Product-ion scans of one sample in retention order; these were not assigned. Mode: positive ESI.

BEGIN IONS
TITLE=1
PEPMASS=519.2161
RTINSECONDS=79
131.029 5
144.071 9
146.058 8
163.072 5
177.040 6
188.069 51
189.074 8
205.095 100
205.126 6
206.067 5
206.100 16
337.109 25
356.847 5
365.138 7
END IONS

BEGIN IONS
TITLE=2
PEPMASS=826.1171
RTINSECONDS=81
188.065 11
205.096 23
622.029 100
623.029 21
624.034 5
END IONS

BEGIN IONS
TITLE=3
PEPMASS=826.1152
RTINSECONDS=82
188.075 12
205.096 31
347.379 4
575.026 4
622.027 100
623.025 14
731.864 5
END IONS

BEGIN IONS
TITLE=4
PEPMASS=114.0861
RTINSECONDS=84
90.943 8
114.087 100
END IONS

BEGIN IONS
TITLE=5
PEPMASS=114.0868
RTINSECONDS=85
86.064 8
114.087 100
END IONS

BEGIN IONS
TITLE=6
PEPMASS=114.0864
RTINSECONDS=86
75.039 6
90.941 9
114.087 100
END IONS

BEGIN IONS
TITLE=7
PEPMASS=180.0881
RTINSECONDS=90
105.029 6
123.961 5
124.994 8
129.032 6
135.093 7
143.092 6
152.947 8
157.033 7
161.057 6
162.079 9
171.083 100
173.080 6
175.060 10
180.089 56
END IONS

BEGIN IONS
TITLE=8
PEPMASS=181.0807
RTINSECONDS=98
105.027 5
139.960 4
141.945 5
150.959 3
153.012 3
155.102 5
156.948 4
156.992 5
159.967 16
163.107 4
165.086 7
166.053 4
177.970 4
181.081 100
END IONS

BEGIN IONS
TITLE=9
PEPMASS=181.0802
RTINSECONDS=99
90.942 5
108.941 6
108.961 7
131.968 8
141.956 19
148.050 6
159.965 21
163.113 6
164.066 4
171.081 15
181.081 100
END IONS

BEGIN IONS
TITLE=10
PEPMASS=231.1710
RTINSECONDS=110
116.068 37
117.061 36
139.073 27
155.065 26
163.024 24
167.112 24
170.094 24
175.035 31
182.084 27
185.161 66
202.944 30
209.058 39
218.062 53
231.173 100
END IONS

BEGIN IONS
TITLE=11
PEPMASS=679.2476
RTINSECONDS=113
120.986 5
337.107 45
341.069 4
365.136 100
366.145 24
490.330 4
498.100 4
558.956 5
END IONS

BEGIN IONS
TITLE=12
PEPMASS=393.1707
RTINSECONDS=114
149.018 2
195.061 6
213.058 3
219.017 3
233.077 15
234.027 3
234.081 3
303.081 10
305.075 2
328.154 3
335.119 2
377.342 3
391.155 2
393.173 100
END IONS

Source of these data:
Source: Homo sapiens
Mass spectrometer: maXis
Sample: clinical group: healthy; material: skin
Title: DrugMetabolism
